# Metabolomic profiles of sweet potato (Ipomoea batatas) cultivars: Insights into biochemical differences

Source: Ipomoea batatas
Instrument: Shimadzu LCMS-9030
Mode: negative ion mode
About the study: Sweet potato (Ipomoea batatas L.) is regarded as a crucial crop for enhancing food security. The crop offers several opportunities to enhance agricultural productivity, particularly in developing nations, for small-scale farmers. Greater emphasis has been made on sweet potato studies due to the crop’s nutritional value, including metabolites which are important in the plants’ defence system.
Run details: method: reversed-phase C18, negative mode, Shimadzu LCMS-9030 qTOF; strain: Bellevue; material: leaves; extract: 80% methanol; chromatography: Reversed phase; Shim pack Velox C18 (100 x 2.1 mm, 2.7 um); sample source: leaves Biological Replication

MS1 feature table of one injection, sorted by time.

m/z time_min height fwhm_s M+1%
525.180 8.37 2.4e3 10 -
423.790 8.37 2.1e3 8 -
849.519 8.37 1.4e3 8 -
424.973 8.37 1.4e3 10 -
423.999 8.37 1.3e3 5 98
424.047 8.38 2.0e3 4 -
424.607 8.38 1.6e3 11 -
424.843 8.38 1.3e3 12 -
425.515 8.38 1.3e3 4 -
423.930 8.38 1.0e3 4 -
424.409 8.38 3.0e3 6 -
424.166 8.38 2.1e3 6 -
426.261 8.39 3.2e3 21 -
423.549 8.39 3.1e3 4 54
424.725 8.39 2.1e3 10 -
421.343 8.39 2.0e3 2 -
424.121 8.39 1.1e3 4 101
423.737 8.39 3.7e3 10 -
423.490 8.39 2.2e3 8 -
256.237 8.39 1.2e3 11 -
425.510 8.39 1.1e3 2 -
424.699 8.39 2.0e3 13 54
424.479 8.39 1.9e3 22 88
421.361 8.40 3.9e3 2 -
425.170 8.40 9.5e2 9 -
447.390 8.40 1.5e3 3 -
424.944 8.40 1.2e3 10 -
521.230 8.41 3.3e3 13 -
421.355 8.41 3.1e3 2 -
447.376 8.41 2.9e3 1 -
423.612 8.41 2.9e3 2 -
424.869 8.41 1.1e3 12 -
421.469 8.41 9.5e2 2 -
425.649 8.41 1.0e3 10 -
424.752 8.41 2.1e3 13 -
424.046 8.41 1.9e3 2 -
423.460 8.41 1.4e3 6 -
256.178 8.42 2.5e3 6 -
425.069 8.42 1.9e3 5 -
424.139 8.42 1.8e3 7 -
425.006 8.42 1.3e3 14 -
425.515 8.42 1.0e3 2 -
425.592 8.42 9.6e2 11 -
423.658 8.42 2.0e3 8 -
493.246 8.42 1.3e3 20 -
522.234 8.42 1.0e3 8 -
423.762 8.43 2.2e3 10 -
424.678 8.43 2.0e3 10 -
474.272 8.43 1.5e3 6 -
425.114 8.43 1.3e3 9 -
421.367 8.43 1.7e3 5 -
423.209 8.43 1.6e3 3 -
872.520 8.44 3.7e3 21 -
421.358 8.44 2.8e3 2 -
577.186 8.44 2.2e3 21 -
423.959 8.44 9.2e2 7 -
424.652 8.44 2.1e3 21 -
421.344 8.44 1.7e3 1 -
777.551 8.44 1.2e3 15 -
543.212 8.45 1.6e3 24 -
371.318 8.45 1.2e3 3 -
421.379 8.45 1.4e3 1 -
874.528 8.45 1.0e3 11 -
327.291 8.45 1.9e3 6 26
425.482 8.45 1.0e3 8 -
423.831 8.46 2.5e3 3 -
423.554 8.46 1.8e3 6 -
425.566 8.46 9.6e2 13 -
740.570 8.46 1.2e3 11 -
423.189 8.46 1.2e3 1 -
778.547 8.46 9.6e2 14 -
423.689 8.47 2.4e3 4 -
447.377 8.47 1.0e3 3 -
776.547 8.48 2.2e3 14 -
786.576 8.48 2.6e3 15 58
423.626 8.48 2.0e3 1 -
651.452 8.49 1.3e3 9 -
423.999 8.50 1.2e3 3 -
423.838 8.50 1.0e3 3 -
740.570 8.51 1.2e3 11 -
423.790 8.51 9.5e2 4 -
985.613 8.52 1.4e3 10 -
695.467 8.52 1.4e3 67 -
424.351 8.52 1.1e3 3 -
671.467 8.52 1.0e3 31 -
423.609 8.53 2.0e3 1 -
583.318 8.53 1.6e3 6 -
437.268 8.54 2.0e3 7 23
423.917 8.54 1.3e3 3 -
423.823 8.54 1.2e3 8 -
424.398 8.55 1.3e3 12 -
424.027 8.55 1.2e3 2 -
321.211 8.55 1.1e3 6 -
423.852 8.55 1.8e3 6 -
423.687 8.56 2.1e3 3 -
425.069 8.56 1.2e3 10 -
423.885 8.57 1.1e3 2 -
423.430 8.57 1.0e3 5 -
423.898 8.57 1.6e3 2 -
424.137 8.57 1.0e3 3 -
483.209 8.57 9.5e2 20 -
384.193 8.57 1.3e3 4 -
431.196 8.57 1.2e3 8 -
481.211 8.58 2.6e3 21 -
650.459 8.58 1.3e3 3 -
560.232 8.58 1.1e3 16 -
100.933 8.58 1.6e3 14 -
627.216 8.58 1.8e3 14 -
402.164 8.58 1.4e3 6 -
937.484 8.58 1.2e3 6 -
423.738 8.59 2.2e3 4 -
412.193 8.59 1.4e3 7 -
508.230 8.59 1.2e3 11 -
424.166 8.59 1.1e3 4 -
506.175 8.59 9.5e2 8 -
423.554 8.59 1.8e3 6 -
424.018 8.59 1.4e3 1 -
383.190 8.60 2.8e3 6 -
423.959 8.60 9.3e2 6 -
423.835 8.61 1.8e3 2 -
424.025 8.61 1.3e3 2 -
423.169 8.63 1.3e3 2 -
449.396 8.63 3.0e3 27 -
449.773 8.63 1.1e3 2 -
551.196 8.63 9.7e2 10 -
423.898 8.64 2.2e3 1 -
424.028 8.64 1.4e3 3 -
449.830 8.64 1.3e3 3 -
423.602 8.65 1.5e3 1 -
897.519 8.65 1.0e3 6 -
874.531 8.65 2.3e3 8 -
669.455 8.65 1.0e3 13 -
450.201 8.65 9.1e2 2 -
450.383 8.65 1.9e3 2 -
449.732 8.65 1.7e3 2 -
449.888 8.65 1.7e3 2 -
450.400 8.66 2.4e3 2 -
423.868 8.66 1.8e3 2 -
449.781 8.66 1.4e3 1 -
423.816 8.66 1.3e3 2 -
425.088 8.66 1.2e3 3 -
450.786 8.66 9.4e2 7 -
450.071 8.67 1.3e3 5 -
550.197 8.67 1.7e3 8 -
449.953 8.67 1.3e3 2 52
449.927 8.67 1.3e3 4 -
449.853 8.67 1.7e3 4 -
450.638 8.67 1.0e3 7 -
547.246 8.68 1.4e3 8 -
281.249 8.68 2.1e3 9 -
921.528 8.68 1.9e3 7 44
424.351 8.68 1.5e3 5 -
449.803 8.68 1.1e3 1 -
449.499 8.68 1.1e3 2 -
449.720 8.69 9.8e2 2 -
896.514 8.69 2.0e3 7 -
449.611 8.69 1.2e3 2 -
450.761 8.69 1.1e3 5 -
569.227 8.69 1.1e3 21 -
450.710 8.69 1.1e3 6 43
450.532 8.69 9.6e2 8 -
424.034 8.69 9.3e2 3 -
549.194 8.69 3.5e3 11 -
585.244 8.69 2.0e3 24 -
452.277 8.69 1.7e3 9 -
281.153 8.69 1.3e3 3 -
449.896 8.70 1.6e3 2 -
423.519 8.70 1.3e3 3 -
423.822 8.70 1.1e3 3 109
449.659 8.70 9.7e2 2 71
423.473 8.70 2.2e3 3 -
899.545 8.70 1.3e3 7 -
423.728 8.70 1.0e3 2 -
449.521 8.70 1.0e3 6 -
450.559 8.70 9.4e2 7 -
449.783 8.70 1.2e3 1 92
449.759 8.70 1.2e3 4 -
424.378 8.71 2.0e3 3 -
449.469 8.71 1.1e3 7 -
449.996 8.71 1.1e3 1 -
449.542 8.71 9.9e2 8 -
423.926 8.71 1.4e3 2 -
423.588 8.71 9.2e2 2 -
423.477 8.72 1.6e3 3 -
423.685 8.72 9.9e2 3 -
450.403 8.73 2.1e3 1 48
423.535 8.73 1.3e3 3 -
964.396 8.73 2.6e3 10 -
449.939 8.73 1.4e3 1 -
423.606 8.73 1.4e3 2 -
968.391 8.73 1.1e3 9 -
507.226 8.74 1.5e3 16 -
423.349 8.74 9.2e2 7 -
962.397 8.74 2.3e3 10 -
423.728 8.74 1.2e3 2 -
960.400 8.74 9.9e2 12 -
423.376 8.75 2.9e3 11 -
966.394 8.76 1.8e3 10 -
450.402 8.76 1.3e3 1 -
998.373 8.76 1.0e3 10 -
